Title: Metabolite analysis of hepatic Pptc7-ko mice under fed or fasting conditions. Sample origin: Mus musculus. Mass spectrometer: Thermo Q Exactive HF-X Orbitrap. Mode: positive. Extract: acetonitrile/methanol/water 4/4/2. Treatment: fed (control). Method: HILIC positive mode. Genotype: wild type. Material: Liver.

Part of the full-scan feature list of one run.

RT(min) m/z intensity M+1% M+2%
0.46 682.5403 1.7e6 48 -
0.46 708.5117 1.5e6 45 -
0.46 267.2106 1.1e6 - -
0.46 684.5557 9.7e5 - -
0.46 313.2736 9.3e5 - -
0.46 285.2215 8.3e5 - -
0.46 337.2735 7.3e5 - -
0.46 896.7685 6.3e5 70 -
0.46 607.3915 5.9e5 - -
0.46 318.3002 5.7e5 - -
0.46 875.7880 5.6e5 - -
0.46 898.7833 4.7e5 - -
0.46 339.2897 4.5e5 - -
0.46 408.3685 4.2e5 - -
0.46 283.2056 4.1e5 - -
0.46 946.7845 3.3e5 - -
0.47 424.3632 1.2e6 - -
0.47 146.9803 1.1e6 - -
0.47 452.3942 3.8e5 - -
0.48 130.1590 2.2e6 - -
0.48 188.0562 2.2e6 - -
0.48 336.3114 2.0e6 - -
0.48 445.2019 2.0e6 - -
0.48 350.2228 1.5e6 - -
0.48 408.2324 1.0e6 - -
0.48 446.3119 1.9e6 - -
0.48 630.6184 1.6e6 - -
0.48 156.1019 1.1e6 - -
0.49 361.2352 2.5e6 - -
0.49 507.2719 2.5e6 - -
0.49 132.0478 2.4e6 - -
0.49 511.3140 2.4e6 - -
0.49 390.2752 2.1e6 - -
0.49 96.1579 2.1e6 - -
0.49 505.4114 1.8e6 - -
0.49 96.1561 1.6e6 - -
0.49 380.0085 8.8e5 - -
0.49 337.2005 8.7e5 - -
0.50 435.3318 1.3e6 - -
0.50 372.5645 1.1e6 - -
0.51 399.3075 2.7e6 - -
0.51 178.0321 2.5e6 - -
0.51 335.2939 2.3e6 - -
0.51 116.0708 1.3e6 - -
0.51 351.3090 1.3e6 - -
0.51 324.2893 9.2e5 - -
0.52 172.1332 1.6e6 - -
0.52 573.3800 1.3e6 - -
0.53 538.2795 2.9e6 - -
0.53 962.5044 2.8e6 46 -
0.53 553.2562 2.8e6 - -
0.53 236.1183 2.8e6 - -
0.53 366.3002 2.7e6 32 -
0.53 347.3057 2.6e6 - -
0.53 411.1805 2.3e6 - -
0.53 252.1382 2.2e6 - -
0.53 445.2921 2.2e6 - -
0.53 550.2654 2.2e6 - -
0.53 528.2701 2.1e6 - -
0.53 396.3316 2.1e6 - -
0.53 375.3367 1.7e6 - -
0.53 104.0625 1.6e6 - -
0.53 461.3486 1.5e6 - -
0.53 83.0497 1.3e6 - -
0.53 294.2428 1.1e6 - -
0.53 198.1277 9.0e5 - -
0.54 487.3597 2.7e6 - -
0.54 372.3472 2.6e6 - -
0.54 414.6573 2.5e6 - -
0.54 282.2791 1.9e6 - -
0.54 382.2947 1.9e6 - -
0.54 279.1227 1.8e6 - -
0.54 111.0444 1.7e6 - -
0.54 390.2982 1.4e6 - -
0.54 502.2804 1.4e6 - -
0.54 348.2894 1.2e6 - -
0.54 106.0654 1.1e6 - -
0.54 364.2847 1.1e6 - -
0.54 145.1223 2.7e6 - -
0.54 440.3580 2.4e6 - -
0.54 384.3101 2.0e6 - -
0.54 351.3230 1.8e6 - -
0.54 121.0650 1.3e6 - -
0.54 171.1492 1.2e6 - -
0.55 242.2112 2.7e6 - -
0.55 569.2304 2.0e6 - -
0.55 81.0705 1.5e6 - -
0.55 133.1013 7.9e5 - -
0.56 200.1645 2.6e6 - -
0.56 392.3129 2.4e6 - -
0.56 319.2742 1.6e6 - -
0.56 388.3424 1.6e6 - -
0.56 397.3062 1.4e6 - -
0.56 258.2426 1.3e6 - -
0.56 120.0810 1.0e6 - -
0.56 197.1536 9.6e5 - -
0.56 316.2118 7.3e5 - -
0.56 374.3032 6.9e5 - -
0.57 227.2117 2.8e6 - -
0.57 134.0965 2.6e6 - -
0.57 138.1278 1.6e6 - -
0.57 112.0759 1.3e6 - -
0.57 284.2218 1.2e6 - -
0.57 346.2736 1.1e6 - -
0.57 123.0806 1.0e6 - -
0.57 179.1430 1.0e6 - -
0.57 210.1852 8.5e5 - -
0.57 508.3276 5.5e5 - -
0.58 672.5254 3.0e6 - -
0.58 702.5362 2.5e6 - -
0.58 337.2735 2.3e6 - -
0.58 300.2898 2.1e6 - -
0.58 243.2068 2.0e6 - -
0.58 288.0180 2.0e6 - -
0.58 431.2062 1.9e6 - -
0.58 268.2268 1.8e6 - -
0.58 116.0709 1.6e6 - -
0.58 332.2582 1.3e6 - -
0.58 272.2220 1.3e6 - -
0.58 97.0652 1.0e6 - -
0.58 121.1012 9.5e5 - -
0.58 156.1020 9.3e5 - -
0.58 155.1179 9.0e5 - -
0.58 885.5488 7.8e5 - -
0.58 111.0808 6.7e5 - -
0.59 600.5064 2.1e6 - -
0.59 577.5190 2.0e6 - -
0.59 623.5033 2.0e6 41 -
0.59 511.2305 1.7e6 - -
0.59 904.5912 1.6e6 57 -
0.59 808.5139 1.6e6 - -
0.59 603.5348 1.6e6 - -
0.59 888.5677 1.2e6 - -
0.59 475.1471 1.2e6 - -
0.59 527.2036 9.5e5 - -
0.59 439.1706 9.0e5 - -
0.59 343.1749 8.5e5 - -
0.59 651.5351 8.1e5 - -
0.59 273.0444 7.7e5 - -
0.60 283.1751 2.1e6 - -
0.60 344.2277 2.0e6 - -
0.60 549.1842 1.9e6 - -
0.60 788.5179 1.8e6 - -
0.60 299.1489 1.7e6 - -
0.60 432.2800 1.5e6 - -
0.60 388.2532 1.5e6 - -
0.60 837.5474 1.4e6 - -
0.60 520.3329 1.3e6 - -
0.60 551.1809 1.2e6 - -
0.60 476.3065 1.2e6 - -
0.60 388.2264 7.6e5 - -
0.60 608.3855 7.5e5 - -
0.60 778.5375 7.3e5 - -
0.60 340.2594 7.2e5 - -
0.60 818.5686 7.1e5 - -
0.60 289.2485 5.2e5 - -
0.60 243.1956 5.1e5 - -
0.60 317.1893 2.7e6 13 -
0.60 256.1754 2.7e6 - -
0.60 744.5532 1.9e6 49 -
0.60 475.3257 1.6e6 27 -
0.60 714.5069 9.1e5 - -
0.60 564.3590 7.8e5 - -
0.60 724.5277 6.0e5 - -
0.60 748.5286 6.0e5 - -
0.60 750.5414 5.4e5 - -
0.60 409.1836 4.7e5 - -
0.60 736.4900 3.4e5 - -
0.61 304.2996 2.7e6 22 -
0.61 365.1571 2.0e6 19 -
0.61 588.4096 1.7e6 29 -
0.61 361.2737 1.5e6 - -
0.61 814.5343 9.7e5 - -
0.61 603.2928 8.7e5 - -
0.61 621.3032 8.3e5 - -
0.61 369.1607 7.2e5 - -
0.61 333.3344 5.3e5 - -
0.61 583.3243 4.6e5 - -
0.61 643.2848 4.0e5 - -
0.61 270.3154 3.9e5 - -
0.62 332.3158 2.4e6 22 -
0.62 349.1833 1.5e6 - -
0.62 75.0447 8.7e5 - -
0.62 560.2629 8.4e5 - -
0.62 233.0786 6.7e5 - -
0.62 272.0925 6.5e5 - -
0.62 268.9983 6.0e5 - -
0.62 701.4933 5.8e5 - -
0.62 238.1472 5.2e5 - -
0.62 121.0320 5.0e5 - -
0.62 212.1492 3.8e5 - -
0.62 162.1125 3.6e5 - -
0.62 460.3591 2.3e5 - -
0.63 210.0795 2.6e6 9 -
0.63 346.3314 6.3e5 - -
0.63 196.1261 5.6e5 - -
0.63 407.1887 3.8e5 - -
0.63 619.2727 2.5e5 - -
0.63 810.5012 2.2e5 - -
0.64 266.1726 2.3e6 12 -
0.64 318.3002 2.1e6 22 -
0.64 332.3309 1.9e6 - -
0.64 279.2043 1.7e6 16 -
0.64 186.9954 1.4e6 - -
0.64 474.2682 1.2e6 22 -
0.64 383.1442 1.1e6 19 31
0.64 316.2118 1.1e6 - -
0.64 337.1045 1.0e6 - -
0.64 248.0387 8.3e5 - -
0.64 395.1677 8.1e5 - -
0.64 858.5244 7.1e5 - -
0.64 252.1569 6.5e5 - -
0.64 256.2998 6.2e5 - -
0.64 784.4855 6.0e5 - -
0.64 760.4876 5.7e5 48 -
0.64 376.3185 5.2e5 - -
0.64 409.1619 4.8e5 - -
0.64 375.1686 4.5e5 - -
0.64 390.2980 3.7e5 - -
0.64 830.4963 3.7e5 - -
0.64 282.2042 3.4e5 - -
0.64 260.1291 3.3e5 - -
0.64 735.3347 3.2e5 - -
0.64 646.3712 3.1e5 - -
0.64 307.1159 2.3e5 - -
0.64 273.1307 2.2e5 - -
0.65 457.1811 2.6e6 22 31
0.65 787.5079 2.4e6 - -
0.65 553.2562 1.8e6 44 -
0.65 181.0285 1.6e6 - -
0.65 199.9991 1.5e6 - -
0.65 354.1903 1.3e6 - -
0.65 812.5171 8.6e5 58 -
0.65 471.3067 8.4e5 - -
0.65 789.5224 7.5e5 - -
0.65 808.4830 5.4e5 - -
0.65 815.5377 5.3e5 - -
0.65 802.4774 4.8e5 46 -
0.65 284.2007 4.7e5 - -
0.65 852.4006 4.3e5 - -
0.65 199.0012 4.1e5 - -
0.65 202.9693 4.1e5 - -
0.65 339.1711 3.4e5 - -
0.65 646.2660 3.0e5 - -
0.65 192.9444 2.7e5 - -
0.65 222.0549 2.4e5 - -
0.65 320.2566 2.4e5 - -
0.65 140.0018 2.4e5 - -
0.65 265.1886 2.3e5 - -
0.65 421.1973 2.2e5 - -
0.66 165.0509 8.7e5 - -
0.66 589.3274 5.2e5 62 -
0.66 124.0759 2.6e5 - -
0.67 146.0189 2.6e6 - -
0.67 138.1278 1.1e6 - -
0.67 123.1277 3.6e5 - -
0.68 122.9662 2.4e6 - -
0.68 124.0870 2.0e6 - -
0.68 164.0739 1.3e6 - -
0.68 120.9664 7.8e5 - -
0.68 158.9641 6.4e5 - -
0.68 790.4693 3.1e5 54 -
0.68 480.2445 2.5e5 - -
0.69 123.1439 2.4e6 - -
0.69 421.3171 1.7e6 - -
0.69 367.3317 1.3e6 - -
0.69 653.3222 8.5e5 49 -
0.69 199.9908 6.7e5 - -
0.69 299.1005 6.2e5 - -
0.69 712.3011 5.9e5 62 -
0.69 319.9633 5.1e5 - -
0.69 638.3470 3.9e5 42 -
0.69 509.2278 3.1e5 - -
0.69 449.3486 3.1e5 - -
0.69 571.2306 2.7e5 - -
0.69 625.3920 2.2e5 - -
0.70 282.2790 2.6e5 - -
0.70 174.9381 2.3e5 - -
0.71 446.2537 1.7e6 30 -
0.71 407.3016 8.5e5 - -
0.71 122.9687 5.7e5 - -
0.71 123.0806 4.1e5 - -
0.72 96.0449 3.7e5 - -
0.72 467.0888 3.7e5 - -
0.72 367.0221 2.9e5 - -
0.72 237.1233 2.8e5 - -
0.72 628.4999 2.4e5 - -
0.72 225.1335 2.3e5 - -
0.73 79.0218 1.7e6 - -
0.73 708.5117 9.1e5 48 21
0.73 123.3909 8.2e5 - -
0.73 122.7216 7.9e5 - -
0.73 498.3075 7.8e5 31 -
0.73 528.2705 3.7e5 - -
0.73 441.7877 2.9e5 - -
0.73 960.5419 2.5e5 60 -
0.73 695.4990 2.3e5 - -
0.74 160.1332 3.7e5 - -
0.75 599.3902 1.8e6 32 -
0.75 539.2653 1.1e6 19 -
0.75 300.7004 5.4e5 - -
0.76 146.1175 3.0e6 - -
0.76 694.4962 4.2e5 - -
0.76 550.2660 3.7e5 - -
0.76 732.5465 2.8e5 - -
0.76 425.1544 2.6e5 - -
0.76 435.1992 2.4e5 - -
0.77 83.0610 1.6e6 - -
0.77 184.0605 2.5e5 - -
0.77 531.1733 2.2e5 - -
0.78 367.3318 2.1e6 21 -
0.78 294.0227 2.0e6 16 8
0.78 122.9663 1.4e6 - -
0.78 132.1021 8.0e5 - -
0.78 567.1505 7.2e5 23 77
0.78 259.2017 6.7e5 - -
0.78 324.2256 3.1e5 - -
0.78 465.0821 2.7e5 - -
0.78 467.0795 2.4e5 - -
0.80 219.1129 1.2e6 - -
0.80 247.1151 1.1e6 - -
0.80 757.3547 3.3e5 - -
0.80 776.5705 2.3e5 - -
0.80 633.3166 2.3e5 - -
0.81 202.0862 3.9e5 - -
0.81 726.4618 3.5e5 68 -
0.81 519.3067 3.5e5 - -
0.82 591.1944 6.3e5 25 66
0.82 469.3271 6.1e5 - -
0.82 722.5092 4.7e5 - -
0.82 163.0866 3.7e5 - -
0.83 122.7222 6.8e5 - -
0.83 232.1907 5.1e5 - -
0.83 659.3902 4.7e5 37 -
0.83 460.3784 3.5e5 - -
0.83 907.6325 2.7e5 - -
0.84 254.1726 2.6e6 15 -
0.84 214.1801 1.5e6 12 -
0.84 272.0926 1.2e6 - -
0.84 250.1104 8.1e5 - -
0.84 170.1175 6.2e5 - -
0.84 136.9402 6.1e5 - -
0.84 233.0786 5.7e5 - -
0.84 620.4379 3.4e5 - -
0.84 122.9837 3.4e5 - -
0.84 272.2219 3.3e5 - -
0.84 446.3626 2.5e5 - -
0.84 339.2892 2.3e5 - -
0.84 123.1286 2.3e5 - -
0.85 196.0969 3.0e6 13 -
0.85 212.1492 4.4e5 - -
0.85 610.3007 3.9e5 - -
0.85 136.0758 2.5e5 - -
0.86 248.0386 1.2e6 - -
0.86 226.0565 6.9e5 - -
0.87 138.0914 1.4e6 - -
0.87 89.0603 3.1e5 - -
0.88 277.1048 1.5e6 - -
0.88 928.6184 5.3e5 52 -
0.88 133.0860 4.2e5 - -
0.88 122.3621 3.7e5 - -
0.88 231.1702 3.3e5 - -
0.88 123.7547 3.0e5 - -
0.88 123.3924 3.0e5 - -
0.88 168.1231 2.9e5 - -
0.89 123.3900 1.3e6 - -
0.89 122.7226 1.2e6 - -
0.89 119.0606 1.2e6 - -
0.89 97.0401 8.0e5 - -
0.89 125.0709 7.2e5 - -
0.89 733.1900 3.5e5 - -
0.89 227.1757 3.4e5 - -
0.89 735.1877 3.1e5 - -
0.89 384.1927 2.6e5 - -
0.89 441.1677 2.3e5 - -
0.90 475.1473 2.1e6 20 65
0.90 80.0501 1.3e6 - -
0.90 231.0724 1.2e6 - -
0.90 79.0419 9.9e5 - -
0.90 721.5067 8.5e5 - -
0.90 373.0791 7.8e5 - -
0.90 263.1212 7.6e5 - -
0.90 439.1708 5.7e5 - -
0.90 375.0762 5.7e5 - -
0.90 188.0667 5.6e5 - -
0.90 499.3378 4.1e5 - -
0.90 143.0815 3.8e5 - -
0.90 156.0404 3.2e5 - -
0.90 362.2109 3.1e5 - -
0.90 798.5065 2.5e5 - -
0.90 243.1204 2.2e5 - -
0.91 499.1918 2.2e6 29 35
0.91 114.0666 1.4e6 - -
0.91 401.3375 5.0e5 - -
0.92 305.1570 2.7e6 13 -
0.92 124.0870 1.5e6 - -
0.92 97.0402 1.2e6 - -
0.92 381.1307 4.8e5 - -
0.92 409.1832 2.8e5 - -
0.93 343.1750 4.9e5 - -
